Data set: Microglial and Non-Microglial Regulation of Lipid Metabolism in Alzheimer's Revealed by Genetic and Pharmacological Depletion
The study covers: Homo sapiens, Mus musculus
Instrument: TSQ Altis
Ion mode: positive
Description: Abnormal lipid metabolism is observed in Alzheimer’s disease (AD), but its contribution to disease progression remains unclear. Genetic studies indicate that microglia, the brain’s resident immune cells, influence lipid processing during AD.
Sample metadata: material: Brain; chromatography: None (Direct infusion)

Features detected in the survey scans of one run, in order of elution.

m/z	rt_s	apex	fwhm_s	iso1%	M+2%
832.9	301	3.2e5	252	-	-
631.1	302	4.1e5	252	-	-
662.4	302	3.2e5	289	-	-
604.1	302	3.2e5	254	-	-
905.6	303	4.0e5	253	-	-
612.9	303	3.8e5	244	-	-
629.7	303	3.8e5	247	-	-
698.3	303	3.8e5	268	-	-
632.5	303	3.5e5	245	-	-
677.9	303	3.2e5	3	-	-
629.0	303	3.2e5	246	-	-
844.3	303	3.2e5	4	-	-
620.0	303	3.1e5	265	-	-
605.2	304	4.2e5	272	-	-
706.8	304	3.9e5	9	-	-
655.3	304	3.6e5	276	-	-
784.9	304	3.2e5	6	-	-
639.2	305	5.6e5	278	-	-
898.4	305	3.6e5	29	-	-
747.0	306	3.7e5	250	-	-
926.6	306	3.1e5	266	-	-
713.9	307	3.8e5	252	-	-
625.3	307	3.4e5	257	-	-
628.2	307	3.7e5	23	-	-
616.9	307	3.6e5	10	-	-
647.3	307	3.5e5	257	-	-
718.6	308	4.9e5	3	-	-
651.0	308	4.6e5	12	-	-
659.4	308	3.3e5	29	-	-
733.7	308	3.1e5	251	-	-
629.2	308	2.9e5	14	-	-
627.4	310	6.8e5	4	-	-
859.9	310	3.4e5	8	-	-
630.3	311	7.3e5	4	-	-
631.3	311	5.9e5	22	59	-
748.6	311	4.8e5	9	-	-
707.5	311	3.8e5	270	-	-
642.6	311	3.1e5	265	-	-
890.5	311	3.1e5	267	-	-
922.5	311	3.1e5	12	-	-
997.5	311	3.0e5	7	-	-
756.8	311	5.4e5	6	-	-
666.6	311	4.1e5	9	-	-
640.4	311	3.0e5	266	-	-
649.1	311	3.0e5	25	-	-
711.1	312	4.0e5	6	-	-
830.2	313	5.3e5	9	-	-
668.8	313	4.2e5	3	-	-
832.2	313	4.1e5	7	-	-
726.7	313	3.4e5	7	-	-
940.4	313	3.4e5	8	-	-
713.7	313	3.1e5	9	-	-
635.7	313	3.0e5	15	-	-
892.5	314	4.2e5	7	-	-
891.6	314	3.8e5	14	-	-
662.9	315	3.9e5	6	-	-
957.7	315	3.4e5	8	-	-
661.7	315	3.2e5	15	-	-
944.9	315	3.1e5	14	-	-
703.4	315	5.0e5	14	-	-
702.6	315	4.6e5	22	-	-
962.2	315	3.1e5	4	-	-
621.2	316	4.1e5	82	-	-
711.4	317	6.2e5	51	-	-
663.3	317	3.9e5	304	-	-
937.4	317	3.7e5	28	-	-
639.8	317	3.3e5	17	-	-
715.4	318	4.2e5	12	-	-
687.6	318	3.4e5	16	-	-
932.0	319	4.0e5	6	-	-
701.7	319	4.8e5	7	-	-
749.0	319	4.4e5	272	-	-
746.9	319	4.0e5	5	-	-
881.7	319	3.2e5	14	-	-
604.4	320	6.3e5	9	-	-
871.5	320	4.3e5	21	-	-
672.9	320	3.3e5	281	-	-
610.9	320	3.3e5	4	-	-
646.3	320	3.0e5	26	-	-
715.2	320	3.0e5	24	-	-
823.7	321	3.2e5	6	-	-
643.8	321	3.1e5	18	-	-
876.6	322	3.2e5	16	-	-
895.4	323	3.7e5	30	-	-
626.4	323	3.2e5	18	-	-
671.3	323	4.1e5	295	-	-
733.7	323	3.9e5	11	-	-
661.2	323	3.2e5	28	-	-
968.6	325	3.6e5	16	-	-
640.4	325	3.5e5	19	-	-
726.8	325	3.4e5	5	-	-
606.5	325	3.1e5	3	-	-
878.8	325	3.0e5	6	-	-
647.1	326	3.5e5	19	-	-
990.5	326	3.0e5	7	-	-
930.8	327	8.2e5	5	-	-
615.3	327	4.7e5	271	-	-
601.0	327	3.8e5	14	-	-
642.6	327	3.0e5	16	-	-
623.3	327	4.2e5	28	63	-
625.1	327	3.6e5	45	-	-
705.5	328	6.5e5	4	-	-
888.5	328	4.1e5	34	-	-
823.7	328	3.5e5	6	-	-
716.1	328	3.2e5	20	-	-
609.2	329	6.3e5	69	59	-
749.4	329	6.0e5	11	-	-
778.7	329	5.4e5	14	-	-
870.5	329	5.0e5	18	-	-
674.4	329	5.0e5	315	-	-
635.0	329	4.7e5	10	-	-
869.5	329	4.6e5	28	-	-
631.5	329	4.5e5	10	-	-
608.2	329	3.9e5	290	-	-
890.6	329	3.7e5	8	-	-
619.5	329	3.7e5	18	-	-
601.9	329	3.2e5	13	-	-
950.9	330	3.5e5	14	-	-
751.7	330	3.5e5	17	-	-
729.7	330	3.3e5	10	-	-
686.1	330	3.2e5	34	-	-
732.4	331	6.1e5	47	-	-
627.3	331	5.2e5	23	-	-
852.8	331	3.8e5	13	-	-
688.1	331	3.7e5	11	-	-
825.1	331	3.4e5	16	-	-
660.3	331	3.0e5	279	-	-
699.4	331	7.4e5	7	-	-
687.1	331	3.5e5	277	-	-
728.0	331	3.4e5	18	64	-
689.1	331	3.3e5	20	-	-
629.0	332	3.3e5	13	-	-
827.7	332	3.3e5	42	-	-
976.7	332	3.0e5	21	-	-
707.1	332	3.0e5	11	-	-
804.2	333	5.4e5	6	-	-
727.3	333	3.7e5	14	-	-
843.7	333	3.2e5	17	-	-
704.9	333	3.2e5	10	-	-
831.8	333	3.2e5	8	-	-
746.8	334	5.3e5	30	-	-
886.5	334	4.5e5	13	-	-
827.1	334	3.9e5	14	-	-
616.6	334	3.3e5	22	-	-
986.4	334	3.1e5	42	-	-
730.5	335	5.1e5	33	-	-
779.2	335	5.0e5	12	-	-
615.0	335	3.7e5	14	-	-
665.7	335	3.6e5	16	-	-
727.0	335	3.6e5	25	-	-
703.9	335	3.3e5	10	-	-
612.3	335	3.2e5	63	-	-
690.4	335	3.1e5	24	-	-
924.5	335	3.0e5	35	-	-
846.8	335	2.9e5	10	-	-
623.4	335	5.3e5	10	-	-
691.1	335	4.5e5	27	-	-
879.5	335	4.3e5	42	-	-
714.3	335	3.9e5	14	-	-
644.0	335	3.4e5	15	-	-
715.8	335	3.0e5	10	-	-
890.3	336	3.2e5	35	-	-
893.6	336	3.2e5	289	-	-
885.5	336	3.0e5	55	-	-
648.3	336	3.0e5	15	-	-
747.2	337	4.7e5	4	-	-
720.5	337	3.8e5	51	-	-
750.2	337	3.4e5	10	-	-
626.8	337	3.1e5	5	-	-
749.0	338	4.2e5	14	-	-
686.4	338	3.8e5	8	-	-
745.0	338	3.6e5	29	-	-
865.1	338	3.0e5	15	-	-
641.7	339	4.4e5	11	-	-
649.4	339	3.7e5	26	-	-
753.3	339	7.3e5	7	-	-
656.4	339	4.6e5	22	-	-
654.8	339	4.3e5	14	-	-
689.9	339	3.1e5	18	-	-
732.1	340	3.5e5	8	-	-
921.0	340	3.5e5	4	-	-
632.3	340	3.3e5	34	-	-
677.8	340	3.1e5	26	-	-
601.3	341	5.7e5	298	-	-
636.9	341	5.1e5	6	-	-
605.3	341	4.4e5	26	-	-
890.6	341	3.6e5	6	-	-
876.4	341	3.2e5	14	-	-
846.5	342	4.3e5	42	-	-
618.2	342	3.3e5	35	-	-
879.0	342	3.1e5	6	-	-
773.3	343	4.4e5	6	-	-
620.2	343	3.1e5	46	-	-
647.3	343	5.4e5	47	-	-
646.7	343	3.9e5	12	-	-
648.9	343	3.8e5	10	-	-
780.7	344	9.4e5	5	-	-
603.5	344	6.2e5	14	55	-
637.5	344	5.2e5	9	-	-
672.2	344	4.3e5	7	-	-
